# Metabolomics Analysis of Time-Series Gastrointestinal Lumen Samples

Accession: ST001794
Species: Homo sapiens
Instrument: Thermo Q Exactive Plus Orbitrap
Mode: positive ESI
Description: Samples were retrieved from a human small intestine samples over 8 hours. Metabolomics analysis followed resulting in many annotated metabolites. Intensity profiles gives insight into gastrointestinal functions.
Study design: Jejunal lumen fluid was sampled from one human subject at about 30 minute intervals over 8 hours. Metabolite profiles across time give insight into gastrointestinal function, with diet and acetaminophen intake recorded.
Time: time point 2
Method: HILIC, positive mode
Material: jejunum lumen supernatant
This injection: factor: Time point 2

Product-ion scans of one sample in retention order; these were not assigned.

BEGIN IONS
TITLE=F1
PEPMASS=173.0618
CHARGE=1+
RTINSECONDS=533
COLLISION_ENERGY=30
100.112 20
128.144 7
155.051 100
164.007 4
173.062 64
END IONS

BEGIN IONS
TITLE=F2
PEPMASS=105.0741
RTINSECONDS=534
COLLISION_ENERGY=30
53.111 2
56.797 2
59.069 31
73.459 2
86.057 5
87.063 100
90.706 2
END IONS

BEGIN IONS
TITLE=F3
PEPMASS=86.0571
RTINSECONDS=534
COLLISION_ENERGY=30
58.062 58
73.293 4
86.057 100
END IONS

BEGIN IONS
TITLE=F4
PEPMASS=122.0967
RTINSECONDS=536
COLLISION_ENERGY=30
79.054 1
122.097 100
END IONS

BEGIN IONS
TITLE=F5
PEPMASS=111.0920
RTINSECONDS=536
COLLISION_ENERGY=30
70.065 21
111.092 100
END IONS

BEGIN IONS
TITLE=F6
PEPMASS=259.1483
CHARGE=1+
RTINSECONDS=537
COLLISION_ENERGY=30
78.898 86
97.029 89
110.032 100
152.814 100
END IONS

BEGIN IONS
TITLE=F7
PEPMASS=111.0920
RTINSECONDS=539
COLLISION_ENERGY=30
70.065 22
111.092 100
END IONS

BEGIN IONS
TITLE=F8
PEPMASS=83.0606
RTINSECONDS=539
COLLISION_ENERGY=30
56.050 2
83.061 100
END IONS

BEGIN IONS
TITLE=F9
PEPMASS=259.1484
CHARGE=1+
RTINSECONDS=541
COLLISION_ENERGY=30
51.054 69
70.181 76
95.102 61
95.145 62
109.673 66
147.915 75
202.540 100
END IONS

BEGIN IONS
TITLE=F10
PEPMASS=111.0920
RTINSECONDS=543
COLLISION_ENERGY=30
70.065 21
111.092 100
END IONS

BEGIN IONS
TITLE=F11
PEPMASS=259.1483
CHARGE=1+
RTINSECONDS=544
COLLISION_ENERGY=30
51.975 53
201.020 100
END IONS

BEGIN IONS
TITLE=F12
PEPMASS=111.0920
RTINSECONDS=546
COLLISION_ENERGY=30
70.065 23
111.092 100
END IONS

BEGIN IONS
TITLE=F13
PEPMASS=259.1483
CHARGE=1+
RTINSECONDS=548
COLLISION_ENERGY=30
196.631 75
202.538 100
217.546 68
231.501 70
END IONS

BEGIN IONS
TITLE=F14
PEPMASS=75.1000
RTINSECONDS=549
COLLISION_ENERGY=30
75.100 100
END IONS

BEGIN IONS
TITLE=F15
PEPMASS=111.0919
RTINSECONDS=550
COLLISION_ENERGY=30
70.065 22
111.092 100
END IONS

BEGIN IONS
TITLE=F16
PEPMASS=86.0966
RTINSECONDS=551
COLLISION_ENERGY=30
69.070 8
86.097 100
END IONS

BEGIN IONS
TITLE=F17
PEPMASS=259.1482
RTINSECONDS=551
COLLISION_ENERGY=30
73.662 67
74.344 100
79.695 74
80.147 68
99.234 87
104.553 67
111.091 73
133.140 72
182.788 82
251.444 76
END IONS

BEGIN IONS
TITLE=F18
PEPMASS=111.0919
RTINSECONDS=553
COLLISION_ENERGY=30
70.065 21
111.092 100
END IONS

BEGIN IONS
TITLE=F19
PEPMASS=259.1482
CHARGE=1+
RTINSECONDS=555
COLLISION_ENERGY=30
54.299 87
91.176 97
122.941 81
209.832 100
END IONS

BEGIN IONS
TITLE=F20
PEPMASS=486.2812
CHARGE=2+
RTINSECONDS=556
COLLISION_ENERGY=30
72.081 30
84.045 14
84.081 7
86.097 100
101.071 8
129.102 25
132.102 8
215.140 34
226.119 11
243.136 17
END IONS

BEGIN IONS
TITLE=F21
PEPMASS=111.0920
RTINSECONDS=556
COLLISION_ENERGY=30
70.065 22
111.092 100
END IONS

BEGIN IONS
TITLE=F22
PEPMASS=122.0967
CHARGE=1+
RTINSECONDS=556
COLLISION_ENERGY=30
79.054 1
122.097 100
END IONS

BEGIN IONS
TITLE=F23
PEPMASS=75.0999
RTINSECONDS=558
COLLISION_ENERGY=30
75.100 100
END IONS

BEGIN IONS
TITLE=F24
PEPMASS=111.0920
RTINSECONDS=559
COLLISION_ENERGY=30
70.065 21
111.092 100
END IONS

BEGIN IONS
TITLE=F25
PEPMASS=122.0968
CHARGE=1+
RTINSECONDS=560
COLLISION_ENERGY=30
79.054 1
122.097 100
END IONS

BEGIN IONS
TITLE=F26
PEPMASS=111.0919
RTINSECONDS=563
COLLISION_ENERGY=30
70.065 23
111.092 100
END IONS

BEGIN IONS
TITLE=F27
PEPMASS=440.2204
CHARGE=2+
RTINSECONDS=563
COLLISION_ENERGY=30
120.081 100
121.085 4
148.060 8
177.102 7
205.098 9
249.108 5
440.220 9
675.344 14
732.366 26
733.363 6
END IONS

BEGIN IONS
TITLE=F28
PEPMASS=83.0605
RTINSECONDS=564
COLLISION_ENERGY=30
56.050 2
83.061 100
END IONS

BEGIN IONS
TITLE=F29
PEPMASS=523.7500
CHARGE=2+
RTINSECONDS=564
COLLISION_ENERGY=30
74.060 48
86.096 29
106.050 42
110.072 38
136.076 100
159.077 34
207.098 30
225.100 28
249.160 46
514.746 50
END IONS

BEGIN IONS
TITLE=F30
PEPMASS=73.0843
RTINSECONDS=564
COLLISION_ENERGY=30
56.058 1
73.084 100
END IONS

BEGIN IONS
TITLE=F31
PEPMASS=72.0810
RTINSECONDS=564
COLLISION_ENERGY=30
55.055 1
72.081 100
END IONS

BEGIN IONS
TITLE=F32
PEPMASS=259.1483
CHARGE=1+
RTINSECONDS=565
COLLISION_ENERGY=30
69.663 37
72.113 34
77.190 36
98.496 33
107.858 34
197.391 100
197.411 76
230.975 66
END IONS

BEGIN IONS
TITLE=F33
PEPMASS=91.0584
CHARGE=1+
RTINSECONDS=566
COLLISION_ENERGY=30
91.059 100
END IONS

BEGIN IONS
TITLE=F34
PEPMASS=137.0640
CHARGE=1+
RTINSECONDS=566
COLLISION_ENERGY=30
75.030 100
76.036 25
91.058 96
119.053 15
137.064 6
END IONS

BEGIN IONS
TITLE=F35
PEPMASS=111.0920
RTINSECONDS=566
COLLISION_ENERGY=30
70.065 22
111.092 100
END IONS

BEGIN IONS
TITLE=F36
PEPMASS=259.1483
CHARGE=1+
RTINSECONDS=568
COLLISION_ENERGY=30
84.044 100
86.097 85
113.885 73
202.831 88
END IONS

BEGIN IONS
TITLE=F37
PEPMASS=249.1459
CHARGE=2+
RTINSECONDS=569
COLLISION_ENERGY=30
70.065 100
141.103 15
155.082 6
175.120 17
200.656 4
213.627 80
214.128 7
272.173 8
329.195 56
426.247 18
END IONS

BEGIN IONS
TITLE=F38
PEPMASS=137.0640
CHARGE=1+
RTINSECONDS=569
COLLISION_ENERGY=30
75.030 100
76.036 27
91.058 95
119.053 12
137.064 6
END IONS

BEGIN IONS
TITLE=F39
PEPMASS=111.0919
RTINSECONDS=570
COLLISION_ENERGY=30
70.065 20
111.092 100
END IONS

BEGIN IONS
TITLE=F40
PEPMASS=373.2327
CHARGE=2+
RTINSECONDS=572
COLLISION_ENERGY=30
84.081 30
86.097 74
129.103 52
197.593 14
201.124 100
315.719 33
373.232 71
389.251 45
404.262 24
517.347 69
END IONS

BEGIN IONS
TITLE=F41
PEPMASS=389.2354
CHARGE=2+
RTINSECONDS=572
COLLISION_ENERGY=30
69.070 8
84.081 12
86.097 100
129.103 25
175.120 7
201.124 7
389.238 46
421.258 10
549.356 19
664.380 20
END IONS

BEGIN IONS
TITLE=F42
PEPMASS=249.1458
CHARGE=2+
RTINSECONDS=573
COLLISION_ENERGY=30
70.065 100
141.103 8
175.120 20
196.477 30
213.627 89
214.129 11
272.173 10
304.177 9
329.193 61
426.247 21
END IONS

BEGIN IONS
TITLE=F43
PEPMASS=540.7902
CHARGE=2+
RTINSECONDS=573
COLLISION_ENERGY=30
120.081 15
143.118 8
171.113 3
191.118 2
467.256 10
467.756 2
540.790 100
746.368 7
893.435 6
964.478 5
END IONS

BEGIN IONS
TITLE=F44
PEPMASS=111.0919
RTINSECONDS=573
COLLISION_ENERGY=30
70.065 22
111.092 100
END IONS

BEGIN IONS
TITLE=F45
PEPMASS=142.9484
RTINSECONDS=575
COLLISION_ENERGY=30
60.397 23
61.595 20
72.081 44
76.321 22
95.049 43
100.112 100
123.386 29
END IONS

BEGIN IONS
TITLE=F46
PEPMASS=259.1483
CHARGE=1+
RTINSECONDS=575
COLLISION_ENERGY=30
59.675 88
62.729 99
63.367 97
74.702 100
104.290 98
117.954 88
153.446 85
197.362 90
208.575 95
255.271 95
END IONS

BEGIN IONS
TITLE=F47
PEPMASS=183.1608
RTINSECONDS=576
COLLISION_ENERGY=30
60.056 100
61.053 19
61.059 20
77.109 55
78.113 66
123.115 38
124.119 78
137.142 11
138.146 29
166.141 37
END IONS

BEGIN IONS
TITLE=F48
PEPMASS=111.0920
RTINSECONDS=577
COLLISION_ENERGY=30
70.065 23
111.092 100
END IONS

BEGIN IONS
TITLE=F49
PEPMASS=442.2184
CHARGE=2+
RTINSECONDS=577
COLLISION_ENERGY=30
70.065 81
74.060 79
86.097 72
106.050 100
110.072 51
159.077 26
252.111 24
421.146 19
433.213 49
452.227 22
END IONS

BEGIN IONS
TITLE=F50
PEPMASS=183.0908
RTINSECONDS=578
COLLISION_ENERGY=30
60.056 100
61.053 19
61.059 13
77.109 61
78.113 67
123.115 37
124.119 83
138.146 27
166.141 41
183.091 48
END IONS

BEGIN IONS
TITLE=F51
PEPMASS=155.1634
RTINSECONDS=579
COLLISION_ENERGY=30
90.119 6
91.125 10
137.153 4
138.137 100
155.164 18
END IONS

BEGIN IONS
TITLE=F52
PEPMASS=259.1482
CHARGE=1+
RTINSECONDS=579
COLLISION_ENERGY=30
67.331 72
137.031 86
216.204 90
235.745 100
END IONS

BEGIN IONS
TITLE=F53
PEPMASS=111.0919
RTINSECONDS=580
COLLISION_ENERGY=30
70.065 21
111.092 100
END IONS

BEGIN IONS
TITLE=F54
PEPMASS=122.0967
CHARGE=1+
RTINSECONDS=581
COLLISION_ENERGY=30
96.884 1
122.097 100
END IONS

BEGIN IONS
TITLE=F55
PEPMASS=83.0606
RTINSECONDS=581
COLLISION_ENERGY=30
56.050 2
83.061 100
END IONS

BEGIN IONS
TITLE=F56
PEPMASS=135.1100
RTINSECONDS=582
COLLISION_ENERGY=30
72.078 100
117.099 5
118.083 49
END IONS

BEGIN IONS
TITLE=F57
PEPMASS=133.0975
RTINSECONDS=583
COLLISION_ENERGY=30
58.991 6
70.065 100
94.922 4
116.071 50
END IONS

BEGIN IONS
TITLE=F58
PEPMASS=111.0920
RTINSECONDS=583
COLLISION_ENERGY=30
70.065 24
111.092 100
END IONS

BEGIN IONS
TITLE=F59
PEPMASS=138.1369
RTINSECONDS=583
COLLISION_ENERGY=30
109.961 4
110.061 9
138.137 100
END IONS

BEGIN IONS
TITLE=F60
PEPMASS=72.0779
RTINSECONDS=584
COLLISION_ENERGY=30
55.055 10
57.058 4
72.081 100
END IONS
